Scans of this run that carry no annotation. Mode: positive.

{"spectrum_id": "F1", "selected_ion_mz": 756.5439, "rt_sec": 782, "mz_values": [122.0964, 228.1394, 246.1509, 256.1358, 274.1447, 275.1541, 292.1549, 302.1393, 317.1781, 320.1504, 321.1541, 322.1647, 472.2715, 584.3939, 585.4000, 644.4199, 645.4089, 696.5195, 697.5250, 754.5664, 754.6966, 756.5408], "intensity_values": [4, 5, 3, 7, 4, 5, 8, 7, 3, 30, 7, 4, 3, 9, 9, 12, 5, 15, 4, 3, 4, 100]}

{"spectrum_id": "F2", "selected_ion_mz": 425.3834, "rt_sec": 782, "mz_values": [109.1030, 111.1174, 123.1166, 152.1514, 183.1183, 279.3004, 289.2814, 347.1716, 422.3517, 423.3666, 425.3817], "intensity_values": [5, 5, 9, 6, 6, 5, 5, 5, 4, 44, 100]}

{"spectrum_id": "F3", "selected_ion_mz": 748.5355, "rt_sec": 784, "mz_values": [122.0951, 146.1199, 177.0911, 233.0810, 251.0907, 252.0963, 256.1339, 269.1040, 274.1425, 302.1376, 320.1496, 575.3580, 666.5306, 688.5114, 689.5085, 709.3822, 710.3857, 712.3812, 745.5431, 745.6089, 746.5399, 748.5367], "intensity_values": [15, 21, 21, 28, 80, 16, 19, 23, 16, 19, 46, 15, 16, 24, 17, 44, 21, 15, 27, 25, 19, 100]}

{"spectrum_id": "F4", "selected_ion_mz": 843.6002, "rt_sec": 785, "mz_values": [146.1159, 300.1583, 302.1488, 310.1572, 318.1651, 346.1643, 373.4471, 388.2454, 413.3839, 417.2784, 423.3615, 427.3988, 435.3746, 585.4554, 611.3919, 670.4405, 722.5309, 783.5787, 784.5917, 839.6835, 841.6855, 843.5921], "intensity_values": [9, 21, 11, 11, 8, 20, 8, 8, 10, 9, 12, 10, 16, 10, 12, 10, 10, 15, 12, 10, 11, 100]}

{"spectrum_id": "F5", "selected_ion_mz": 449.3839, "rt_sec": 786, "mz_values": [95.0846, 97.1030, 105.0708, 107.0874, 109.1002, 119.0823, 135.1179, 137.1319, 147.1215, 149.0410, 161.1349, 163.1493, 165.0902, 165.1669, 175.1481, 177.0753, 217.1972, 233.1391, 247.2419, 446.3527, 447.3649, 449.3824], "intensity_values": [7, 6, 5, 10, 11, 6, 7, 5, 8, 5, 6, 6, 6, 5, 6, 6, 8, 6, 6, 9, 66, 100]}

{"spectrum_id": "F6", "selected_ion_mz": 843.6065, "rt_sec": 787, "mz_values": [248.2642, 300.1598, 334.8597, 346.1626, 413.3824, 423.3610, 427.3958, 435.3656, 450.3903, 565.2419, 730.4722, 732.4853, 733.5040, 783.5883, 784.5914, 839.6766, 840.5148, 840.5983, 840.6605, 840.7815, 841.7094, 843.6096], "intensity_values": [8, 19, 8, 18, 22, 9, 7, 11, 9, 10, 7, 10, 8, 22, 10, 10, 9, 12, 9, 9, 23, 100]}

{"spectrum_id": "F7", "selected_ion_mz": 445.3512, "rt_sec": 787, "mz_values": [105.0688, 149.0415, 149.1303, 151.1490, 163.0593, 163.1435, 165.1735, 175.0605, 177.0789, 185.0479, 189.0753, 191.0922, 231.2149, 233.1407, 246.2298, 327.3101, 357.3618, 395.3688, 442.4125, 443.3092, 443.4345, 445.3537], "intensity_values": [23, 13, 14, 12, 35, 10, 13, 23, 16, 14, 15, 13, 14, 16, 12, 12, 12, 13, 19, 14, 28, 100]}

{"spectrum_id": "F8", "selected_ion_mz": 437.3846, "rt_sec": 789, "mz_values": [79.1108, 91.0552, 93.0780, 95.0835, 105.0681, 109.1020, 111.1225, 121.1008, 123.1178, 135.1167, 149.1375, 164.1534, 176.1536, 191.1818, 215.1888, 261.2543, 301.2939, 352.0108, 434.3580, 435.2213, 435.3644, 437.3827], "intensity_values": [5, 7, 4, 9, 7, 6, 5, 7, 5, 5, 8, 4, 4, 8, 4, 5, 4, 4, 8, 7, 63, 100]}

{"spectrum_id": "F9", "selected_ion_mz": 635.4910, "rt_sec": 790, "mz_values": [109.0982, 127.0546, 130.1570, 145.0967, 146.1184, 165.1625, 174.1296, 175.1219, 203.0930, 238.1687, 295.1831, 353.2334, 381.2351, 423.3361, 467.3360, 545.4897, 632.4870, 632.6110, 633.4540, 633.5178, 633.6220, 635.4852], "intensity_values": [10, 9, 6, 6, 29, 7, 7, 8, 8, 7, 9, 11, 7, 6, 7, 6, 14, 28, 17, 12, 10, 100]}

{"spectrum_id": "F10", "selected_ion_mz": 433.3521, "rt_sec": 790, "mz_values": [107.0870, 123.1167, 135.1167, 137.1345, 161.1337, 177.1289, 177.1692, 245.2287, 273.2575, 303.3032, 329.3266, 431.3290, 431.4247, 433.3508], "intensity_values": [22, 20, 33, 37, 17, 26, 26, 17, 16, 36, 21, 56, 21, 100]}

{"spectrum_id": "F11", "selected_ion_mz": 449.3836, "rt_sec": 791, "mz_values": [95.0890, 105.0698, 134.0188, 135.1188, 137.0483, 147.1154, 149.0433, 149.1347, 150.0594, 163.0577, 163.1466, 165.1654, 178.0798, 205.1051, 219.2085, 235.1278, 329.8243, 400.4041, 446.3580, 446.8312, 447.3682, 449.3831], "intensity_values": [8, 9, 6, 10, 7, 5, 7, 14, 6, 5, 19, 6, 6, 7, 8, 5, 6, 6, 8, 6, 100, 92]}

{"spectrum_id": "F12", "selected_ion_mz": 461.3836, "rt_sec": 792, "mz_values": [95.0857, 109.0945, 121.1015, 133.1000, 143.0882, 147.1163, 149.0447, 151.0603, 161.0433, 163.0531, 164.0649, 164.1512, 175.0558, 177.0760, 191.1758, 231.2138, 273.2604, 443.3639, 459.3647, 459.4375, 459.4734, 461.3798], "intensity_values": [8, 6, 11, 8, 6, 7, 6, 13, 6, 9, 6, 8, 10, 15, 11, 7, 9, 6, 41, 6, 11, 100]}

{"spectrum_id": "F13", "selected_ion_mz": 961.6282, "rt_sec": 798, "mz_values": [122.0936, 146.1177, 303.1196, 321.1361, 331.1186, 349.1316, 350.1302, 367.1395, 388.1696, 406.1861, 422.2683, 423.2000, 473.3796, 685.3074, 787.5281, 898.6432, 899.6481, 901.6022, 957.6542, 958.6589, 959.6666, 961.6211], "intensity_values": [10, 9, 20, 14, 14, 41, 11, 20, 10, 11, 9, 9, 10, 9, 11, 10, 11, 19, 13, 65, 46, 100]}

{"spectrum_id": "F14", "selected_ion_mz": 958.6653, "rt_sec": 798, "mz_values": [257.1203, 267.1026, 285.1124, 303.1282, 321.1275, 331.1153, 349.1295, 367.1497, 370.1657, 388.1856, 406.1880, 423.1935, 474.3798, 487.3980, 489.4077, 516.4321, 789.4731, 898.6453, 901.6022, 903.5957, 956.6465, 958.6581], "intensity_values": [13, 9, 13, 11, 9, 12, 26, 13, 10, 9, 15, 11, 9, 11, 9, 8, 11, 14, 9, 8, 41, 100]}

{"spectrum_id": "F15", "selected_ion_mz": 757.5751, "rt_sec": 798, "mz_values": [122.1009, 146.1203, 223.1555, 262.1817, 431.2493, 432.2510, 502.4476, 503.4485, 515.3809, 516.3825, 516.4696, 543.3829, 544.3618, 645.4521, 753.5409, 754.4819, 754.5628, 754.6808, 755.6346, 755.7008, 755.9435, 757.5685], "intensity_values": [9, 9, 8, 9, 14, 13, 11, 10, 26, 14, 10, 9, 8, 21, 12, 13, 9, 17, 18, 10, 9, 100]}

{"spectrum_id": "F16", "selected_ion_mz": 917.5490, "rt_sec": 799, "mz_values": [461.3823, 462.3901, 463.3969, 465.4051, 471.3636, 483.3503, 503.2498, 520.2469, 531.2385, 535.2373, 536.2470, 559.2326, 591.2625, 592.2634, 593.2656, 608.2635, 609.2670, 610.2744, 677.3007, 899.5436, 915.6350, 917.5454], "intensity_values": [15, 12, 8, 9, 9, 10, 11, 9, 10, 9, 8, 25, 100, 36, 10, 21, 34, 19, 16, 10, 9, 68]}

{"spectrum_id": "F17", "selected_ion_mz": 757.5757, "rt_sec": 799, "mz_values": [138.0592, 146.1182, 171.0387, 225.0458, 267.0102, 268.1472, 403.2587, 431.2533, 432.2373, 433.2401, 501.3123, 515.3788, 516.3828, 545.3766, 645.4489, 646.4476, 753.5795, 754.6848, 755.5282, 755.5970, 755.7039, 757.5711], "intensity_values": [6, 13, 8, 8, 6, 8, 6, 16, 9, 9, 8, 11, 17, 7, 16, 10, 7, 15, 7, 7, 10, 100]}

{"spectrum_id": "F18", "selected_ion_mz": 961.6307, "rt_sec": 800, "mz_values": [257.1211, 285.1109, 300.1145, 303.1247, 331.1174, 332.1244, 342.1729, 349.1290, 367.1413, 406.1956, 499.3997, 539.4194, 681.3613, 685.3000, 842.5837, 898.6277, 901.6082, 902.5969, 957.6330, 958.6556, 959.6664, 961.6266], "intensity_values": [18, 10, 8, 13, 13, 8, 15, 39, 12, 9, 8, 9, 12, 8, 10, 14, 13, 15, 15, 82, 59, 100]}

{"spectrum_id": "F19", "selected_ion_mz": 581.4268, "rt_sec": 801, "mz_values": [108.0798, 122.0957, 123.1033, 129.0734, 135.1185, 146.1176, 171.1167, 180.1015, 279.2644, 313.1783, 341.2163, 342.2206, 483.3657, 485.3842, 564.5462, 566.4677, 578.4569, 578.5204, 578.5646, 579.4313, 579.5773, 581.4224], "intensity_values": [7, 37, 9, 5, 7, 52, 7, 12, 6, 8, 10, 9, 9, 7, 8, 7, 11, 10, 35, 12, 18, 100]}

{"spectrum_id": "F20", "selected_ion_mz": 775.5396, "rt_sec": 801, "mz_values": [146.1155, 149.0930, 188.1212, 217.1039, 251.1292, 283.0908, 285.0954, 317.2176, 401.3015, 603.3976, 652.3195, 663.4037, 664.4080, 665.4145, 717.5126, 772.6860, 772.7438, 773.5093, 773.5690, 773.5797, 773.6472, 775.5342], "intensity_values": [7, 5, 4, 6, 4, 4, 4, 3, 4, 4, 6, 21, 8, 5, 5, 6, 4, 7, 4, 8, 4, 100]}

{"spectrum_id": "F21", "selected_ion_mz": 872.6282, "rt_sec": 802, "mz_values": [161.0977, 259.0938, 277.1099, 305.1037, 316.1586, 323.1124, 362.1570, 374.1879, 425.3814, 435.3664, 437.3808, 451.3900, 546.3047, 703.4146, 705.4358, 758.4827, 812.5929, 813.6200, 815.5636, 816.5641, 870.6031, 872.6208], "intensity_values": [14, 12, 21, 19, 10, 22, 12, 10, 14, 12, 26, 12, 10, 10, 10, 13, 18, 16, 17, 13, 52, 100]}

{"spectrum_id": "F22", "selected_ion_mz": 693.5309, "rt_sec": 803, "mz_values": [122.0964, 123.0950, 136.1124, 146.1163, 162.1268, 237.1101, 240.1207, 241.1790, 304.1317, 360.1720, 363.3469, 369.2141, 411.2755, 453.4144, 487.3644, 689.5211, 690.6548, 691.4585, 691.5131, 691.5940, 691.6869, 693.5264], "intensity_values": [20, 5, 5, 9, 7, 6, 7, 7, 7, 7, 5, 5, 12, 5, 6, 7, 13, 13, 7, 7, 10, 100]}

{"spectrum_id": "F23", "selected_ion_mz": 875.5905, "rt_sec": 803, "mz_values": [122.0966, 259.0993, 287.0918, 305.0979, 323.1131, 324.1136, 420.1999, 425.3795, 435.3611, 437.3768, 439.3969, 449.3806, 451.3879, 700.4724, 701.4769, 703.4413, 812.6014, 815.5645, 816.5573, 872.6159, 873.6226, 875.5822], "intensity_values": [9, 8, 10, 17, 50, 10, 11, 9, 10, 17, 15, 19, 12, 8, 10, 10, 14, 18, 10, 60, 47, 100]}

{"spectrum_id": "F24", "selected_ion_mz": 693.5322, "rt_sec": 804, "mz_values": [118.1207, 122.0954, 128.1053, 136.1070, 146.1191, 150.1246, 191.1537, 298.2536, 299.1197, 411.2728, 501.4043, 605.4305, 651.4955, 653.5380, 677.5903, 689.6447, 690.4960, 690.5378, 690.5978, 690.6825, 691.4612, 693.5264], "intensity_values": [5, 17, 9, 4, 12, 4, 6, 6, 6, 9, 4, 4, 5, 5, 4, 5, 7, 10, 6, 7, 20, 100]}

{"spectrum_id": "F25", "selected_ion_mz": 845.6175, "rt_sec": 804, "mz_values": [161.1052, 174.1419, 209.1451, 235.0981, 298.0974, 305.2319, 391.2786, 439.3931, 449.2150, 508.3613, 561.3342, 569.2706, 570.2785, 673.4626, 731.4985, 733.4725, 785.5842, 842.6467, 843.6033, 843.6920, 843.7962, 845.6084], "intensity_values": [7, 6, 7, 10, 10, 7, 9, 7, 7, 7, 14, 12, 7, 9, 8, 10, 12, 15, 50, 16, 9, 100]}

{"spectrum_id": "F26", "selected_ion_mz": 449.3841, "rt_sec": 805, "mz_values": [107.0880, 109.0990, 121.0999, 147.1139, 149.1332, 151.1508, 163.1517, 205.0981, 215.1941, 303.3033, 313.2571, 352.3906, 399.4001, 446.3506, 446.4269, 447.2811, 447.3642, 449.3820], "intensity_values": [7, 12, 14, 7, 12, 10, 8, 6, 8, 6, 6, 9, 9, 5, 13, 5, 48, 100]}

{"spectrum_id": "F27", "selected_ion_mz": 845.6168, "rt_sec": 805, "mz_values": [235.0929, 279.0863, 280.0901, 297.0970, 388.2521, 392.1650, 437.3797, 566.2662, 568.2710, 569.2716, 570.2886, 671.4614, 673.4706, 734.4893, 761.6041, 783.5986, 784.4041, 785.6021, 842.6432, 843.6001, 844.0319, 845.6107], "intensity_values": [10, 14, 6, 7, 5, 5, 6, 6, 7, 9, 7, 5, 5, 15, 7, 7, 5, 9, 11, 32, 6, 100]}

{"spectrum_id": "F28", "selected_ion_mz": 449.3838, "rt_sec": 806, "mz_values": [93.0715, 95.0847, 107.0852, 109.1005, 110.1035, 111.1160, 119.0881, 123.1184, 135.1181, 137.0382, 149.1341, 161.1301, 163.0574, 163.1511, 181.0808, 190.1709, 205.1952, 215.1516, 231.2094, 259.2334, 447.3633, 449.3788], "intensity_values": [6, 12, 20, 19, 7, 7, 7, 11, 10, 6, 11, 7, 6, 6, 7, 8, 10, 6, 10, 8, 47, 100]}

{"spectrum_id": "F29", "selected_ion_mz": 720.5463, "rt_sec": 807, "mz_values": [122.0948, 146.1160, 234.1490, 277.2003, 278.1390, 280.1569, 390.2581, 392.2757, 399.1312, 436.2717, 437.2770, 454.2789, 496.2907, 548.4034, 608.4137, 609.4149, 717.5219, 717.5718, 718.4847, 718.5225, 718.6132, 720.5367], "intensity_values": [18, 16, 9, 8, 16, 9, 10, 9, 8, 28, 10, 12, 23, 13, 19, 12, 15, 10, 13, 11, 11, 100]}

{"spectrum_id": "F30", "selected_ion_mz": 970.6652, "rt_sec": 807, "mz_values": [118.1249, 146.1161, 189.0946, 344.1881, 351.0997, 354.1759, 400.1782, 418.1922, 485.3847, 486.3703, 487.3934, 505.4400, 525.4078, 526.4294, 531.4541, 611.1442, 629.2064, 910.6407, 911.6440, 913.6736, 967.6534, 967.8304], "intensity_values": [45, 58, 47, 50, 58, 51, 83, 100, 61, 56, 71, 49, 50, 51, 49, 42, 45, 52, 50, 45, 82, 50]}

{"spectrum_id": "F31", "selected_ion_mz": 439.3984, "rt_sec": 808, "mz_values": [109.0992, 112.1273, 121.1001, 135.1150, 136.1657, 149.1284, 151.1526, 165.1622, 189.1362, 259.2037, 281.2450, 436.3666, 437.2363, 437.2826, 437.3811, 439.3956], "intensity_values": [10, 7, 7, 9, 7, 9, 6, 7, 5, 5, 7, 5, 21, 5, 61, 100]}

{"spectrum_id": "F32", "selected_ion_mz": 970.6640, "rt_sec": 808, "mz_values": [125.1360, 146.1156, 339.1631, 351.0995, 418.1849, 437.3764, 474.2455, 483.3642, 485.3609, 497.3706, 500.3984, 501.4232, 507.4662, 511.3940, 798.5028, 858.5391, 910.6374, 911.6422, 966.7123, 967.5018, 968.6456, 970.6611], "intensity_values": [7, 12, 8, 7, 26, 8, 7, 7, 7, 8, 9, 7, 10, 7, 7, 9, 15, 11, 7, 7, 9, 100]}

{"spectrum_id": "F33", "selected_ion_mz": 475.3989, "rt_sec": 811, "mz_values": [95.0842, 109.1010, 121.1021, 123.1143, 133.1026, 135.1169, 147.1151, 149.0425, 149.1314, 163.0576, 171.1151, 173.1332, 177.0784, 187.1425, 189.1669, 191.0921, 191.1717, 215.1782, 217.1028, 233.1337, 473.3804, 475.3929], "intensity_values": [13, 18, 11, 18, 13, 14, 12, 11, 16, 15, 10, 11, 20, 10, 10, 12, 13, 11, 20, 12, 61, 100]}

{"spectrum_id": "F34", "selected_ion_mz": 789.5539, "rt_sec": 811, "mz_values": [128.1146, 146.1183, 162.1252, 182.9564, 192.0460, 205.0867, 207.0918, 235.1014, 259.2462, 279.0827, 483.4607, 548.3940, 565.3105, 674.4561, 677.4294, 679.4146, 730.5229, 786.5798, 787.4736, 787.5911, 787.9785, 789.5487], "intensity_values": [9, 26, 7, 8, 9, 7, 8, 10, 15, 8, 10, 8, 12, 9, 12, 7, 12, 12, 8, 13, 8, 100]}

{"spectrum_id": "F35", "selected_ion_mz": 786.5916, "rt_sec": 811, "mz_values": [128.1089, 146.1172, 195.0619, 235.0965, 279.0877, 293.2504, 348.1953, 353.1675, 505.2806, 548.3874, 587.4496, 595.4294, 619.4369, 672.4443, 674.4502, 677.4241, 678.4202, 729.5248, 783.7109, 784.5613, 784.6847, 786.5872], "intensity_values": [29, 25, 17, 21, 37, 16, 13, 25, 13, 18, 15, 16, 16, 17, 17, 44, 61, 16, 20, 26, 15, 100]}

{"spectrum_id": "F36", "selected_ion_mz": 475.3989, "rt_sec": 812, "mz_values": [107.0832, 109.1039, 121.1007, 123.1139, 133.1041, 137.0392, 149.1319, 151.1482, 153.0339, 161.1305, 163.0598, 177.1614, 181.0631, 189.0693, 217.1908, 220.1146, 247.1327, 259.2500, 327.2966, 472.3381, 473.3782, 475.3963], "intensity_values": [9, 6, 6, 9, 6, 8, 7, 9, 9, 10, 6, 8, 5, 10, 7, 9, 7, 5, 6, 6, 80, 100]}

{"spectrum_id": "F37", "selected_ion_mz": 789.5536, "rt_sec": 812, "mz_values": [95.0837, 122.0975, 146.1164, 191.1509, 192.0484, 235.0913, 279.0851, 334.1956, 505.2787, 548.3793, 550.4260, 562.3507, 565.2948, 617.4006, 677.4229, 678.4341, 729.5268, 773.6946, 785.3830, 786.5848, 787.5885, 789.5463], "intensity_values": [4, 7, 6, 4, 5, 5, 13, 5, 6, 6, 5, 5, 7, 8, 20, 10, 10, 5, 5, 24, 22, 100]}

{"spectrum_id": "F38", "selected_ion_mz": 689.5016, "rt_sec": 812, "mz_values": [122.0973, 146.0651, 146.1169, 147.1227, 150.1286, 233.2110, 236.2072, 283.1571, 341.7381, 465.2451, 466.2449, 576.3138, 577.3726, 578.3727, 595.2687, 685.5165, 686.5205, 686.5552, 686.6481, 687.4739, 687.5197, 689.4959], "intensity_values": [16, 8, 19, 7, 13, 9, 8, 7, 8, 11, 8, 8, 19, 10, 9, 8, 7, 13, 13, 13, 26, 100]}

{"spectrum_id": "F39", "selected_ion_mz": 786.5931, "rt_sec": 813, "mz_values": [107.0734, 146.1151, 151.0780, 207.1280, 217.0864, 279.0847, 297.1033, 305.1484, 505.2733, 562.3250, 565.2899, 617.4029, 618.3890, 674.4633, 675.4600, 677.4224, 678.4310, 729.5241, 782.5654, 784.5604, 784.6818, 786.5831], "intensity_values": [13, 13, 12, 12, 16, 22, 23, 12, 17, 12, 24, 19, 13, 17, 20, 51, 21, 17, 12, 31, 14, 100]}

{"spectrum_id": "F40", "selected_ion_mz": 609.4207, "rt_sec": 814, "mz_values": [122.0964, 128.1040, 136.1144, 146.1167, 161.1023, 183.1198, 184.1097, 233.1235, 337.2679, 338.2861, 425.3855, 488.3899, 507.4422, 509.4725, 539.4335, 606.4360, 606.4792, 606.5936, 607.4425, 607.4791, 607.5955, 609.4171], "intensity_values": [6, 9, 6, 41, 6, 7, 5, 7, 8, 6, 9, 5, 6, 10, 11, 11, 7, 32, 8, 26, 11, 100]}

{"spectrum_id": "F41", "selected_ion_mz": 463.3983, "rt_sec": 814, "mz_values": [107.0849, 109.1006, 121.0994, 125.0402, 135.1131, 137.0446, 137.1332, 145.1025, 149.0374, 163.0551, 165.1676, 173.1290, 177.0720, 189.1599, 203.1790, 204.1840, 413.3954, 460.3815, 461.1297, 461.2848, 461.3800, 463.3927], "intensity_values": [6, 6, 12, 7, 7, 11, 6, 10, 5, 7, 7, 6, 11, 12, 5, 6, 12, 10, 6, 5, 83, 100]}

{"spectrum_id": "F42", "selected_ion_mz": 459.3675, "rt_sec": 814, "mz_values": [109.0994, 163.0562, 167.0529, 167.0889, 173.1363, 245.2223, 443.2492, 443.2983, 456.3343, 456.4504, 457.3231, 457.4164, 457.4600, 459.3648], "intensity_values": [25, 19, 25, 24, 18, 25, 15, 23, 18, 21, 44, 19, 27, 100]}

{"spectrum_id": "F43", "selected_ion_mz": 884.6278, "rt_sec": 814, "mz_values": [122.0981, 319.1561, 328.1493, 346.1697, 356.1488, 374.1617, 375.1624, 392.1733, 437.3819, 439.3918, 447.3632, 449.3914, 493.2397, 712.4779, 773.4994, 824.6039, 881.5947, 882.5609, 882.5862, 882.5988, 882.6889, 884.6200], "intensity_values": [7, 8, 10, 11, 6, 9, 6, 8, 12, 11, 11, 8, 7, 11, 7, 11, 14, 9, 9, 11, 10, 100]}

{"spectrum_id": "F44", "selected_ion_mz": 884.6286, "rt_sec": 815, "mz_values": [122.0965, 146.1156, 256.1665, 310.1402, 346.1516, 356.1562, 374.1592, 392.1695, 401.2350, 435.3608, 447.3556, 448.2237, 462.3736, 464.4062, 601.3621, 712.4698, 772.4992, 824.5981, 825.5923, 881.5839, 882.5805, 884.6172], "intensity_values": [11, 14, 9, 11, 7, 7, 25, 11, 8, 10, 10, 9, 8, 8, 8, 13, 8, 10, 8, 8, 10, 100]}

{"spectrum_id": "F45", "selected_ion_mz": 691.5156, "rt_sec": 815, "mz_values": [122.0957, 146.1162, 213.1329, 235.1497, 262.1872, 353.1161, 403.2399, 465.2485, 466.2533, 467.2673, 577.3743, 579.3802, 580.3890, 675.5839, 687.4631, 688.5283, 688.6293, 688.6757, 689.5015, 689.6246, 689.6678, 691.5087], "intensity_values": [14, 14, 5, 9, 7, 7, 7, 10, 5, 5, 8, 19, 10, 5, 6, 8, 7, 12, 37, 9, 17, 100]}

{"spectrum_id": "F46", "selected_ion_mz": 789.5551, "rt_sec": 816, "mz_values": [189.0910, 207.1012, 217.0838, 233.0796, 235.0968, 251.0896, 261.0743, 279.0873, 280.0898, 297.0965, 505.2772, 617.4015, 618.4028, 675.4515, 677.4213, 678.4166, 729.5259, 730.5273, 731.5289, 786.5845, 787.5873, 789.5463], "intensity_values": [6, 10, 4, 4, 7, 3, 5, 32, 5, 9, 6, 14, 5, 2, 9, 4, 20, 8, 4, 10, 10, 100]}

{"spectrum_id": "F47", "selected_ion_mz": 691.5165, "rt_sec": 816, "mz_values": [122.0965, 146.1174, 211.1546, 229.1602, 255.1377, 293.1306, 298.1230, 321.1467, 337.1208, 356.1481, 467.2592, 469.2705, 577.3716, 579.3868, 580.3875, 649.4266, 687.6713, 688.6291, 689.3596, 689.4983, 689.6852, 691.5082], "intensity_values": [3, 8, 3, 4, 5, 4, 4, 3, 3, 4, 4, 4, 5, 6, 9, 3, 4, 4, 4, 34, 5, 100]}

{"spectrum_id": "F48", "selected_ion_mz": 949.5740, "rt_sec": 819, "mz_values": [461.2275, 473.3806, 480.2396, 487.4075, 489.4061, 503.2460, 504.2501, 534.2629, 535.2658, 565.2354, 571.2021, 580.2568, 589.2015, 593.2726, 594.2757, 621.2452, 623.2803, 671.2714, 672.2754, 681.2947, 873.5416, 949.5655], "intensity_values": [13, 12, 11, 15, 11, 13, 26, 100, 23, 26, 13, 12, 18, 42, 26, 14, 14, 39, 21, 16, 14, 83]}

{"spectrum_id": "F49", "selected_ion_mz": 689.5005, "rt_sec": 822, "mz_values": [100.1153, 122.0942, 134.0941, 146.1166, 152.0553, 241.1650, 252.1703, 353.1258, 465.2450, 466.2449, 467.2570, 577.3721, 578.3771, 579.3907, 580.3902, 686.4348, 686.5300, 686.6507, 686.8726, 687.5127, 687.5630, 689.4954], "intensity_values": [7, 6, 10, 24, 6, 6, 7, 10, 32, 7, 9, 48, 19, 16, 11, 7, 8, 10, 8, 6, 12, 100]}

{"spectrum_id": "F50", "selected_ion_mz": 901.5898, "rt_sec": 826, "mz_values": [451.4056, 463.3988, 515.2535, 531.2410, 532.2381, 559.2345, 560.2448, 563.2673, 564.2731, 575.2626, 590.2516, 591.2623, 592.2639, 593.2699, 609.2676, 622.2792, 623.2836, 624.2878, 869.5684, 870.5607, 897.5977, 901.5847], "intensity_values": [5, 6, 7, 17, 13, 11, 9, 26, 14, 4, 9, 61, 32, 10, 5, 10, 39, 25, 8, 9, 5, 100]}

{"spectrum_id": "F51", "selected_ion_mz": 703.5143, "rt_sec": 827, "mz_values": [121.1045, 146.1171, 151.1479, 227.1481, 274.2325, 355.0730, 367.1286, 367.1616, 479.2578, 533.7657, 591.3875, 592.3818, 593.4053, 699.5297, 699.5800, 700.5552, 700.6683, 701.5360, 701.6701, 703.5117], "intensity_values": [5, 9, 5, 4, 4, 5, 5, 5, 9, 5, 18, 12, 5, 7, 4, 6, 7, 9, 7, 100]}

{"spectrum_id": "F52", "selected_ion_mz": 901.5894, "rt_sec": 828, "mz_values": [449.3849, 453.4133, 476.4020, 515.2440, 531.2393, 532.2415, 541.2248, 559.2322, 560.2329, 563.2646, 564.2684, 590.2478, 591.2598, 592.2638, 593.2639, 622.2772, 623.2849, 624.2899, 625.2855, 869.5491, 897.5723, 901.5833], "intensity_values": [7, 5, 5, 9, 29, 7, 6, 27, 10, 43, 15, 7, 100, 44, 13, 13, 41, 20, 5, 10, 5, 85]}

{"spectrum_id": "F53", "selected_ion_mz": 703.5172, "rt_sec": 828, "mz_values": [95.0849, 146.1186, 242.1226, 243.2915, 292.0800, 349.1275, 367.1405, 461.2381, 465.2856, 479.2615, 480.2641, 485.0181, 591.3847, 592.3889, 593.3867, 699.4811, 700.6632, 701.4752, 701.5260, 701.5670, 701.6708, 703.5099], "intensity_values": [3, 6, 3, 3, 2, 2, 4, 4, 3, 17, 6, 3, 29, 10, 5, 4, 3, 5, 2, 4, 3, 100]}

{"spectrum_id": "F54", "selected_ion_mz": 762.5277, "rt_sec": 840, "mz_values": [100.0754, 103.1305, 363.1678, 439.2039, 440.2021, 495.2658, 496.2674, 497.2695, 551.3278, 552.3313, 607.3895, 608.3925, 647.4456, 663.4532, 664.4549, 665.4625, 666.4719, 725.3791, 726.3643, 759.5796, 760.5773, 762.5195], "intensity_values": [11, 4, 4, 27, 9, 62, 22, 5, 46, 21, 12, 13, 7, 100, 39, 18, 6, 6, 4, 9, 5, 5]}

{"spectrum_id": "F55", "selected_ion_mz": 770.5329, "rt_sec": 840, "mz_values": [108.0801, 109.0832, 146.1202, 495.2650, 496.2658, 551.3267, 552.3354, 607.3657, 663.4545, 664.4452, 725.3811, 726.3738, 727.3710, 728.3830, 729.3807, 766.4988, 768.6909], "intensity_values": [100, 20, 4, 7, 7, 4, 5, 4, 9, 12, 8, 10, 11, 8, 7, 6, 9]}

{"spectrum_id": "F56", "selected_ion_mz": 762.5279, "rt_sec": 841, "mz_values": [100.0752, 101.0707, 102.1276, 439.2031, 440.2093, 495.2668, 496.2688, 497.2690, 535.3246, 551.3293, 552.3312, 553.3343, 607.3915, 608.3997, 609.4099, 663.4535, 664.4551, 665.4577, 725.3735, 759.5768, 760.5741, 762.5184], "intensity_values": [19, 5, 9, 22, 10, 100, 36, 5, 4, 68, 47, 7, 38, 15, 4, 71, 40, 11, 16, 7, 6, 5]}

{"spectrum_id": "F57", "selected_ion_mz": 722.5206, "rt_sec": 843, "mz_values": [439.2039, 440.2014, 495.2644, 496.2676, 551.3286, 607.3923, 608.3840, 663.4536, 664.4580, 685.4362, 686.4374, 722.5294], "intensity_values": [6, 2, 14, 5, 9, 4, 2, 21, 8, 100, 33, 3]}

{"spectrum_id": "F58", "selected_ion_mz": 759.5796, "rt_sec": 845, "mz_values": [94.0647, 147.1178, 405.1946, 423.1984, 495.2678, 496.2618, 517.3329, 535.3261, 536.3294, 537.3422, 551.3302, 552.3321, 607.3914, 647.4497, 648.4520, 649.4581, 663.4509, 663.5413, 664.4566, 757.4003, 757.5690, 759.5740], "intensity_values": [4, 2, 2, 5, 9, 4, 2, 11, 3, 2, 10, 2, 6, 32, 13, 2, 10, 2, 3, 2, 3, 100]}

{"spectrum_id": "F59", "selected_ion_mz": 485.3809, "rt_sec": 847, "mz_values": [109.1001, 119.0821, 141.0733, 145.1056, 161.1005, 171.1243, 175.1726, 178.0747, 189.0715, 203.0886, 203.1805, 441.4182, 466.4240, 482.4760, 483.2677, 483.3627, 483.4575, 485.3769], "intensity_values": [7, 8, 10, 10, 11, 11, 10, 10, 8, 8, 16, 6, 11, 13, 16, 38, 17, 100]}

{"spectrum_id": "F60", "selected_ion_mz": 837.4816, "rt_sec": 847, "mz_values": [146.1185, 172.1151, 270.9784, 291.1913, 292.2031, 353.3173, 371.1108, 565.2670, 567.2912, 581.2422, 583.2469, 583.4224, 584.2479, 585.4351, 833.5982, 835.5518, 835.6691, 837.4788], "intensity_values": [6, 10, 5, 7, 6, 10, 6, 6, 5, 22, 27, 9, 8, 9, 5, 5, 9, 100]}

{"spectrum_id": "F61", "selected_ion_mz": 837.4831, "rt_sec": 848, "mz_values": [146.1190, 176.1120, 176.1432, 181.0893, 291.1958, 301.2157, 581.2423, 583.2507, 583.4337, 584.2522, 585.4523, 617.5123, 701.3950, 770.4354, 833.5355, 833.5983, 834.6145, 834.6971, 835.4647, 835.5756, 835.6266, 837.4775], "intensity_values": [9, 7, 5, 6, 17, 4, 9, 14, 4, 9, 7, 4, 4, 4, 4, 9, 7, 6, 6, 5, 7, 100]}

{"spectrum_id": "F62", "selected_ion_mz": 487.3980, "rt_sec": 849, "mz_values": [109.1025, 176.0640, 209.0915, 265.9764, 441.4103, 449.4113, 450.3630, 484.5005, 485.3794, 485.4566, 487.3956], "intensity_values": [6, 9, 5, 9, 7, 8, 6, 6, 26, 6, 100]}

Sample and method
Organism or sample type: Cyanobacteria
MS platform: maXis
Preparation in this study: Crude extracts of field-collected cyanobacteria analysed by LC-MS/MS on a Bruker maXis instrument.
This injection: material: field-collected marine cyanobacteria crude extract; method: maXis LC-MS/MS
Project: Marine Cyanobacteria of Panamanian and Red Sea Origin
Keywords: cyanobacteria
